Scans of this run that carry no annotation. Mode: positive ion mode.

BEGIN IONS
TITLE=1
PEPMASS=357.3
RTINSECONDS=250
116.9 38
163.1 34
194.9 100
207.9 36
230.9 36
235.2 34
240.9 32
242.9 33
254.9 32
272.9 39
279.9 36
282.1 34
282.4 49
286.9 36
295.2 34
299.9 40
303.2 32
303.6 42
306.8 38
309.9 38
310.4 39
313.2 33
313.9 34
319.2 53
327.4 40
330.4 37
330.9 38
336.9 36
END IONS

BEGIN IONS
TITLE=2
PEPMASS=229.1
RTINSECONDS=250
116.9 41
122.0 41
125.1 42
160.7 50
163.9 41
167.0 50
167.9 44
168.5 61
177.6 38
185.0 46
185.4 50
186.9 50
187.0 65
188.4 51
189.0 38
194.9 43
201.0 51
201.1 45
201.9 80
203.4 76
204.0 53
206.9 41
207.5 56
213.9 60
216.1 52
219.9 55
224.5 48
229.1 100
END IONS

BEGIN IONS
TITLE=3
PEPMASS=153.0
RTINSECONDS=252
98.5 27
110.0 20
112.0 33
116.9 38
126.0 23
133.0 38
134.9 100
153.0 33
END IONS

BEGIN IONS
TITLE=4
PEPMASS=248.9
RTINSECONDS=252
134.9 37
145.0 38
158.9 42
161.9 42
165.0 46
173.9 54
177.9 37
186.6 55
189.1 47
190.5 55
191.9 100
194.4 53
196.9 44
200.9 43
202.9 56
209.0 52
210.9 56
216.9 38
218.9 45
220.1 37
222.9 46
226.4 55
228.1 64
230.9 44
233.0 56
234.9 81
236.5 42
236.9 68
END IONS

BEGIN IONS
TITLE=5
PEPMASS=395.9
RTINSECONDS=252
227.4 41
249.0 35
258.9 39
273.9 44
276.9 36
284.4 44
290.9 49
291.9 38
299.9 45
301.9 45
304.4 47
307.4 40
310.9 50
334.6 38
343.3 38
354.9 38
356.1 45
357.6 56
361.4 44
362.5 40
370.9 45
372.9 38
374.2 44
375.9 53
377.9 100
387.0 36
391.4 39
395.9 47
END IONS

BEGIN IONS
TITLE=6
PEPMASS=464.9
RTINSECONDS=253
115.1 56
177.1 41
299.9 56
314.9 38
319.7 36
319.9 64
326.9 57
329.9 100
332.9 46
341.9 42
342.9 52
348.3 50
350.9 53
356.9 36
363.3 50
366.3 38
380.8 44
383.8 55
384.8 51
401.8 55
406.8 41
407.3 64
410.1 38
415.5 50
421.8 44
428.9 69
447.9 51
464.9 77
END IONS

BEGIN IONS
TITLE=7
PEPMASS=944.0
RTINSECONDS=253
262.8 14
488.1 21
684.7 26
693.8 42
714.7 25
716.4 31
748.0 10
756.7 29
764.7 16
768.5 18
770.6 14
775.7 14
780.7 26
814.6 42
819.6 12
843.7 21
844.3 32
853.2 16
854.0 9
879.6 33
888.7 16
890.5 32
908.6 22
912.6 15
944.0 100
944.0 58
END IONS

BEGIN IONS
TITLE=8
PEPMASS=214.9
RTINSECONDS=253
126.0 31
137.0 39
144.0 34
145.0 42
147.4 33
148.0 39
155.9 39
156.0 36
156.9 38
157.0 37
165.9 39
166.0 33
167.0 29
173.9 26
175.0 35
185.9 31
191.9 100
192.9 31
193.1 28
194.9 31
196.1 35
199.1 36
200.9 77
210.0 31
212.0 34
212.9 31
213.0 30
213.1 27
END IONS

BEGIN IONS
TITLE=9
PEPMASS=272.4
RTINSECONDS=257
140.9 28
164.0 21
170.9 28
186.9 21
198.9 24
204.4 32
204.9 32
209.0 21
214.9 41
215.4 25
216.9 31
223.4 37
227.1 32
230.9 34
233.9 33
235.0 100
242.9 30
244.9 21
245.0 20
248.5 23
249.0 32
251.9 22
252.1 23
253.0 26
257.9 21
261.4 21
269.9 32
270.9 27
END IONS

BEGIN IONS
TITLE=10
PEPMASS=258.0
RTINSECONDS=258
106.4 27
139.0 28
147.9 25
151.4 26
155.0 35
158.9 27
165.9 36
171.0 29
198.9 84
199.9 30
201.9 26
208.9 30
214.9 34
214.9 55
216.9 69
217.9 27
228.5 27
230.9 42
231.6 32
232.9 26
234.9 100
235.0 30
237.9 27
252.9 46
254.9 27
256.3 28
258.0 71
258.0 32
END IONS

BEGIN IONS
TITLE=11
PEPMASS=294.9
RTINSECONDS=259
140.9 35
158.9 88
173.8 53
185.9 48
193.8 39
198.9 38
204.9 38
206.9 39
212.0 42
214.9 78
229.1 41
232.9 100
235.0 37
235.1 51
249.1 39
249.9 43
250.9 61
260.9 48
261.4 46
262.7 42
263.4 37
268.9 36
273.0 39
275.9 36
276.0 38
276.9 41
277.9 34
281.4 40
END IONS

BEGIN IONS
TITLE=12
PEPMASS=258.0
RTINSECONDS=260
125.0 21
169.1 24
181.4 23
183.5 21
185.9 29
188.4 24
198.9 59
206.4 22
211.0 26
212.9 22
214.9 35
216.9 34
217.1 19
217.5 22
218.9 21
230.9 23
232.2 20
232.9 39
233.9 20
233.9 21
234.9 100
235.0 24
235.1 18
236.9 33
246.4 23
249.9 18
252.9 30
258.0 53
END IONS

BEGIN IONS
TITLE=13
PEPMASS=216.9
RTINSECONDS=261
116.9 35
123.5 52
127.0 35
134.9 88
139.8 67
161.9 49
162.9 46
164.5 54
164.9 44
173.9 57
174.4 60
174.6 62
175.0 37
175.0 45
176.0 62
180.0 96
191.0 57
191.9 88
192.4 56
196.0 45
198.0 54
199.1 42
201.0 100
201.4 38
202.0 68
215.0 46
217.0 56
217.1 46
END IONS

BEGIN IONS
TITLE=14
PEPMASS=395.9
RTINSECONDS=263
113.3 46
155.5 44
258.9 50
270.9 50
271.9 41
290.9 45
306.9 47
308.9 56
312.4 46
326.9 63
336.9 54
336.9 43
349.8 41
350.9 55
351.9 51
352.1 60
356.8 61
359.9 48
362.9 63
365.4 42
366.0 48
372.9 44
377.5 74
377.9 100
379.9 43
383.9 45
385.2 44
395.9 52
END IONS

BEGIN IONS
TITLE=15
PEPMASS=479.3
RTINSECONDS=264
158.0 46
238.7 26
250.9 31
341.3 35
355.9 28
362.8 39
373.1 25
374.8 36
387.3 48
388.1 29
389.9 42
390.4 24
398.9 33
404.9 43
409.8 34
412.8 33
416.8 25
419.1 25
424.8 34
426.8 29
428.4 26
432.8 39
432.9 34
442.5 33
446.2 39
447.8 29
476.3 32
479.3 100
END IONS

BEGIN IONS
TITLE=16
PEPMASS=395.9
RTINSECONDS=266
95.8 44
210.6 37
230.9 33
245.9 44
246.9 32
251.8 44
251.9 44
267.4 41
268.3 35
270.4 47
293.3 38
293.9 48
322.8 50
336.9 61
337.2 44
339.7 32
340.9 35
342.9 43
348.9 38
349.2 44
349.3 44
351.9 36
352.9 35
354.9 100
355.9 32
368.9 35
369.9 33
372.9 35
END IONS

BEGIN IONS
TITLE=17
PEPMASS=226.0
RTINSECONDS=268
97.6 33
102.0 33
134.9 42
139.0 40
144.0 35
154.0 33
157.0 67
162.6 34
164.9 33
167.0 90
171.0 31
174.0 35
175.0 41
183.9 35
184.0 34
185.0 100
185.4 45
185.9 32
186.0 33
188.0 31
195.5 37
200.9 33
202.0 44
208.0 55
212.1 32
213.5 35
214.4 32
219.1 31
END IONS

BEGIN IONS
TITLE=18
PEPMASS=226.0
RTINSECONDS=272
121.9 14
137.8 19
139.0 48
143.0 14
144.0 15
148.3 15
155.0 16
167.0 26
169.9 18
173.9 15
175.0 18
179.1 14
182.9 17
182.9 16
184.0 16
185.0 100
186.0 19
198.1 15
200.9 20
202.1 15
203.0 16
208.0 36
209.0 31
210.9 19
212.9 15
212.9 15
220.1 16
226.0 17
END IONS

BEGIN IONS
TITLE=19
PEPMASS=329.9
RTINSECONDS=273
122.1 43
145.1 44
166.0 38
166.1 49
173.0 49
184.9 57
210.0 40
211.0 46
218.9 42
227.9 37
234.0 41
252.4 66
260.9 52
261.0 37
263.9 90
284.3 51
290.9 54
291.4 49
296.9 58
297.9 49
299.9 100
304.2 63
304.5 55
306.9 64
308.9 58
311.4 45
314.9 39
315.6 63
END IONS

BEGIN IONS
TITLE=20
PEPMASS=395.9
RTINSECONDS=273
102.1 37
134.0 28
174.1 42
269.0 28
288.9 30
294.9 28
296.9 30
310.9 42
326.9 36
328.9 36
328.9 29
330.4 30
333.6 32
336.9 36
337.9 31
350.9 32
355.4 32
361.9 29
367.4 32
368.9 34
369.6 32
374.2 28
377.9 100
378.9 54
379.9 36
388.9 36
395.9 28
395.9 36
END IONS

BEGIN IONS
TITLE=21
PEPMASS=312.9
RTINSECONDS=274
175.0 22
196.4 22
214.9 34
226.5 23
230.9 23
232.7 22
232.9 23
234.9 26
238.2 21
258.9 45
260.9 22
261.4 21
266.6 26
266.9 21
269.4 27
272.9 25
273.6 26
276.9 59
278.9 32
294.9 100
295.9 27
296.9 26
299.9 21
302.9 23
305.6 22
308.9 24
310.4 24
312.9 50
END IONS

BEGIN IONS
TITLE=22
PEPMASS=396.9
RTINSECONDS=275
148.4 28
226.9 31
257.9 28
262.9 40
291.0 31
299.9 34
301.7 30
310.9 34
317.9 35
325.4 34
331.4 31
335.9 43
337.4 28
340.9 35
348.9 31
351.4 28
352.8 34
357.4 36
357.9 41
358.9 28
359.0 31
359.9 30
371.9 36
372.9 38
377.9 100
378.9 29
384.9 40
394.3 36
END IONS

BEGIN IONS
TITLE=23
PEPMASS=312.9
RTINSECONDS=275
108.2 21
179.3 21
197.1 24
214.9 21
218.1 29
223.1 22
223.4 29
238.0 22
244.9 25
258.9 24
260.9 29
264.4 26
270.1 22
271.0 24
276.9 100
277.9 27
286.9 22
290.9 30
291.0 25
291.9 40
294.9 87
296.9 27
299.1 29
299.9 30
302.9 22
309.9 38
310.1 27
312.9 58
END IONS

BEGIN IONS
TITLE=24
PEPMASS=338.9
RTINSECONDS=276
140.9 45
162.1 51
167.0 56
168.6 39
174.0 41
200.9 40
243.9 42
245.9 40
251.9 48
257.1 40
263.9 40
276.9 100
277.9 97
279.9 45
290.9 46
294.9 38
295.9 44
297.9 54
298.9 41
300.2 47
303.9 47
305.1 39
305.9 40
307.9 49
312.1 42
323.2 38
329.9 62
333.1 42
END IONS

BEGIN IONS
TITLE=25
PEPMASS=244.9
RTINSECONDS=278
167.5 43
183.4 39
184.0 36
189.2 32
191.6 34
191.9 32
195.0 33
200.6 45
206.3 36
206.5 30
206.8 40
210.2 36
218.5 34
218.6 66
219.2 33
221.9 34
222.4 30
227.2 72
227.6 35
230.9 39
231.9 100
236.1 33
236.2 66
236.7 46
239.9 60
240.1 34
243.0 34
244.9 36
END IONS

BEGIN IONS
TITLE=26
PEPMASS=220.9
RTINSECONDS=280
134.9 42
139.0 48
146.1 42
146.6 48
153.0 48
155.9 42
175.0 45
180.0 41
180.9 88
183.4 52
186.9 45
191.2 44
195.1 50
195.5 58
196.0 54
196.5 56
198.0 48
199.0 47
200.9 100
206.0 42
207.9 56
209.9 49
212.4 44
212.9 44
217.0 42
218.9 47
219.0 52
220.9 40
END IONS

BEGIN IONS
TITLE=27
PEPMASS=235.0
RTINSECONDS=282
106.7 20
130.9 21
150.5 19
158.9 18
180.9 17
183.9 19
185.0 21
189.9 20
191.9 16
192.4 16
193.1 19
194.9 16
198.9 38
201.0 18
201.4 19
201.9 19
204.9 22
210.0 36
211.0 18
213.9 20
216.9 40
221.4 18
221.9 17
222.5 17
227.1 20
227.7 16
230.9 16
235.0 100
END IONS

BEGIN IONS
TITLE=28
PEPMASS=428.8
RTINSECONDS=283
129.1 53
231.2 61
274.9 47
281.9 55
291.9 73
295.4 68
297.9 51
300.9 68
323.3 77
339.9 47
340.9 56
341.1 45
341.9 65
359.9 56
364.9 100
376.9 56
379.3 57
381.0 57
382.0 69
388.4 71
390.4 56
392.9 62
394.0 79
399.0 70
406.9 75
408.9 43
411.1 43
422.4 64
END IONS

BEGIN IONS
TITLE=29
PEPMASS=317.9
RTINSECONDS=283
106.3 35
153.0 49
162.9 43
179.9 53
213.9 47
224.9 46
226.9 42
232.9 37
233.4 56
241.9 55
249.9 100
256.2 33
258.9 48
262.2 49
264.9 34
278.9 41
279.4 41
280.9 37
283.0 50
284.9 34
285.9 45
286.4 51
291.4 55
292.9 34
296.9 52
297.9 49
304.9 45
311.9 50
END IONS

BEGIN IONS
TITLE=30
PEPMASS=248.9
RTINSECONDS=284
147.4 37
155.9 40
157.0 32
158.9 45
164.0 100
173.0 39
173.9 42
175.0 39
175.9 43
182.9 34
184.9 53
188.1 39
191.9 48
192.1 37
200.9 37
202.9 32
204.4 41
210.0 36
211.1 33
212.4 34
224.0 34
225.9 46
227.6 41
230.0 59
236.7 43
237.1 39
244.9 47
245.9 40
END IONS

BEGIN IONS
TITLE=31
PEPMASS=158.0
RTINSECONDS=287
102.0 28
107.0 42
107.0 94
108.7 15
116.0 39
117.9 31
125.0 67
125.0 21
125.5 38
126.7 17
129.0 26
134.0 100
134.9 19
135.0 29
143.0 25
143.5 25
144.0 63
146.0 24
146.5 32
152.7 10
156.5 30
158.2 23
END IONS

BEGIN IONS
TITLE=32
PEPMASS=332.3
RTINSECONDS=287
118.1 45
182.9 56
204.9 47
230.9 44
272.9 55
277.9 40
280.9 44
289.0 52
290.9 100
291.9 64
294.9 65
295.5 41
298.4 67
299.9 66
300.4 55
300.9 61
301.9 50
303.9 67
304.9 45
309.9 47
312.4 45
312.9 62
316.0 52
319.0 48
320.4 53
322.9 52
330.3 44
332.3 94
END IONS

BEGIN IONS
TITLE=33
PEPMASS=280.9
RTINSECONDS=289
123.0 46
156.9 37
171.8 45
180.9 33
193.9 37
196.9 32
197.4 35
204.9 42
212.9 31
218.9 37
221.5 32
221.9 29
233.4 32
233.9 32
243.0 36
245.9 45
251.0 31
251.9 34
252.2 41
255.9 40
261.0 30
262.4 35
265.3 32
267.9 30
269.9 100
270.3 44
270.9 37
281.1 29
END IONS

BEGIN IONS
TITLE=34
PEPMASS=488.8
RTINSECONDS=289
175.3 28
282.9 25
316.9 24
332.9 32
350.9 45
351.9 27
368.9 57
370.9 22
386.9 56
387.8 21
392.8 25
410.8 43
411.9 22
412.9 38
419.2 23
419.3 22
423.8 22
428.9 91
430.9 22
440.2 25
443.3 26
444.8 22
446.9 40
451.8 27
464.9 100
465.9 32
466.9 40
470.9 28
END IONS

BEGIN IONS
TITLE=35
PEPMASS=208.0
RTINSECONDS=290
112.2 31
112.9 28
126.0 34
144.0 90
146.9 35
147.0 28
153.9 39
157.0 30
160.1 33
168.9 44
174.5 42
175.9 38
176.0 71
176.9 28
177.1 30
181.2 37
183.0 28
185.0 100
186.0 31
191.5 47
193.1 31
193.4 33
194.1 34
194.5 28
196.9 48
200.9 30
201.3 37
204.5 37
END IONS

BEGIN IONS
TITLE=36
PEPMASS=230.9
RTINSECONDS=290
133.9 51
134.0 50
146.8 43
157.5 51
166.0 42
166.9 41
168.9 40
175.1 51
175.9 58
180.6 51
182.9 51
184.1 40
186.6 50
190.9 40
191.0 37
191.9 43
192.9 36
195.6 47
201.4 33
203.0 34
209.0 39
210.0 49
212.9 33
214.9 35
215.4 35
223.9 52
229.1 100
229.4 49
END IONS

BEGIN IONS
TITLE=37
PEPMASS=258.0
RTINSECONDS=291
117.1 36
117.9 31
192.9 30
194.9 31
197.9 28
198.9 28
198.9 81
206.9 30
208.9 34
212.4 31
212.9 81
213.9 35
214.9 38
216.9 100
218.9 34
221.5 38
234.1 32
234.9 87
235.7 28
235.9 28
238.9 35
238.9 31
250.9 28
253.0 71
255.0 31
255.9 31
258.0 46
258.1 36
END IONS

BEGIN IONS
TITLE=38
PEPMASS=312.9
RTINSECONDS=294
102.3 25
144.7 21
158.9 24
192.7 27
194.9 25
217.1 23
250.9 24
252.1 23
258.9 24
261.9 22
267.9 24
272.4 29
273.9 23
276.9 100
277.4 28
281.4 25
281.9 25
286.9 25
287.9 24
289.6 25
292.4 27
294.9 60
295.4 27
299.9 27
300.4 26
302.9 30
309.4 28
312.9 60
END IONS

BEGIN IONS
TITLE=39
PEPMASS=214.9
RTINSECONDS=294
113.7 43
118.9 37
126.0 100
131.2 28
135.0 53
138.9 29
152.6 48
156.9 28
157.0 28
157.9 47
158.9 40
164.9 39
173.0 39
173.9 34
175.0 34
180.5 33
180.9 29
182.5 47
182.9 78
191.1 37
191.9 83
192.9 34
197.2 41
200.9 47
201.5 30
203.0 42
209.9 41
210.5 47
END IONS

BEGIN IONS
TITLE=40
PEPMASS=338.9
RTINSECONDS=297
260.0 42
276.9 38
277.9 43
278.9 75
281.9 57
287.1 41
291.9 43
294.9 52
295.9 55
296.6 48
296.9 52
300.9 50
304.6 62
308.9 47
313.9 51
315.4 71
316.9 42
317.9 40
318.9 50
319.4 70
320.9 48
321.4 49
326.5 45
330.4 100
335.4 45
337.1 44
337.2 61
339.2 44
END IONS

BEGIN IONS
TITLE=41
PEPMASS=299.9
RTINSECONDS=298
130.5 49
178.1 55
180.9 64
183.0 40
194.3 43
194.9 95
203.9 75
212.9 100
213.0 44
213.9 41
230.9 42
236.9 50
240.9 46
241.0 32
245.9 54
250.0 39
250.9 60
257.2 40
258.9 33
258.9 45
260.4 54
260.9 48
267.2 33
273.4 42
274.9 59
275.9 60
276.0 62
276.9 33
END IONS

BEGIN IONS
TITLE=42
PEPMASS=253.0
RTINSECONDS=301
106.3 18
158.9 16
174.9 16
183.9 16
185.0 19
194.0 16
198.9 16
198.9 51
203.5 16
210.0 16
211.9 16
214.9 22
215.4 19
216.9 24
219.9 18
224.0 16
230.0 15
230.9 22
232.9 24
235.0 100
236.0 25
236.9 26
238.4 16
239.0 16
239.9 17
242.9 18
251.0 17
253.0 20
END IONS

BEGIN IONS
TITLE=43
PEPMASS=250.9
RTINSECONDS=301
122.9 17
125.4 21
133.8 17
138.9 18
155.9 31
164.9 22
179.0 20
180.9 16
191.9 18
194.9 17
197.7 22
198.9 58
199.9 19
212.9 22
216.9 67
217.1 18
218.5 18
218.9 23
228.1 18
229.4 17
230.9 19
235.0 100
236.0 16
238.0 19
239.9 22
249.1 17
249.2 16
251.1 18
END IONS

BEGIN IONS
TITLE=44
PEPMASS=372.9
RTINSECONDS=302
141.7 24
180.9 29
209.2 23
243.9 27
269.3 27
294.9 29
304.9 25
308.2 31
311.2 27
313.2 23
318.8 29
320.5 34
320.9 35
321.4 33
324.4 32
325.5 27
331.9 29
336.9 33
338.9 27
341.0 33
342.9 28
354.4 24
354.9 100
355.5 24
356.9 38
360.2 23
370.9 34
373.2 26
END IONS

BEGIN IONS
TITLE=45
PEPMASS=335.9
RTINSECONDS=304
138.1 55
195.9 42
204.4 63
254.0 48
258.9 46
260.9 60
261.9 43
269.4 43
269.9 53
269.9 49
276.9 81
294.9 100
295.9 49
296.9 87
298.7 59
305.5 64
309.9 45
309.9 47
311.2 48
311.4 49
312.7 47
316.9 52
317.9 48
318.0 43
329.2 38
330.9 59
335.9 44
335.9 37
END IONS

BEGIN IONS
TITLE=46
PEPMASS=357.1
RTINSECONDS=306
212.9 100
222.9 36
233.8 48
234.9 43
243.5 58
254.2 46
262.9 45
270.4 52
271.9 42
272.9 67
281.9 39
290.9 42
294.1 65
298.4 46
299.4 43
300.9 35
305.2 42
314.0 39
316.9 44
316.9 35
319.7 35
325.5 58
326.9 40
339.9 47
340.9 35
341.9 40
354.9 58
357.1 42
END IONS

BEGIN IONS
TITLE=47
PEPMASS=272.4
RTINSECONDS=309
141.0 18
145.0 17
158.9 18
172.6 18
187.9 21
194.0 25
201.2 19
214.9 30
216.9 65
217.9 25
217.9 19
221.9 20
227.1 19
233.9 25
235.0 100
242.9 20
248.9 26
250.5 19
251.5 25
251.9 36
251.9 18
252.1 18
253.0 35
254.3 20
254.3 20
257.1 19
258.0 20
269.9 18
END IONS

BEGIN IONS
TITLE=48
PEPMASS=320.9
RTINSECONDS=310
182.2 43
194.9 53
204.9 42
220.1 35
224.9 38
233.9 46
236.9 43
240.9 36
245.9 55
252.9 39
261.9 43
261.9 39
264.9 36
269.9 52
276.9 46
282.2 45
285.1 53
287.9 46
288.9 35
289.9 33
290.9 42
291.9 35
300.4 49
300.8 40
300.9 100
301.3 33
319.2 40
321.2 37
END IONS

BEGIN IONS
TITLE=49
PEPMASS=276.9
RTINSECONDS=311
141.0 11
143.5 10
152.9 10
157.2 11
171.0 15
198.9 42
199.9 13
200.9 10
210.9 12
212.0 11
216.9 48
218.1 10
219.0 12
228.9 11
233.9 11
235.0 100
236.9 22
242.4 13
243.9 12
244.9 10
249.9 10
253.0 29
254.9 10
256.9 11
259.0 11
260.0 12
260.9 13
270.4 11
END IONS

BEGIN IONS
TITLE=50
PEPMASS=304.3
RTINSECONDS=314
110.8 36
157.0 32
158.1 29
158.9 31
206.6 34
212.9 35
215.9 39
226.9 34
236.9 37
237.9 30
240.9 32
243.9 45
248.2 36
261.4 29
263.9 50
267.9 37
272.9 39
274.9 37
276.4 34
276.9 46
281.4 31
281.9 31
282.9 32
283.9 36
286.4 38
291.4 38
299.9 42
304.3 100
END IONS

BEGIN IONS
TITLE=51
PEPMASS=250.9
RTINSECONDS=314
128.7 21
150.0 20
155.9 21
162.9 19
176.9 18
179.9 17
180.9 18
181.9 22
189.3 21
194.9 21
198.9 36
201.5 25
202.0 20
202.9 18
207.4 20
208.9 21
212.9 18
216.9 41
217.1 20
217.9 24
227.0 18
230.9 24
232.9 26
235.0 100
236.0 20
239.9 18
247.4 17
250.9 28
END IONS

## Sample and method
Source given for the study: Montastraea annularis
Instrument: maXis
Study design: Microbial isolates associated with the coral Montastraea annularis were profiled by mass spectrometry for molecular networking. The runs include isolate extracts, a media blank and a solvent blank.
Sample: method: maXis
Project: M annularis microbial community isolates
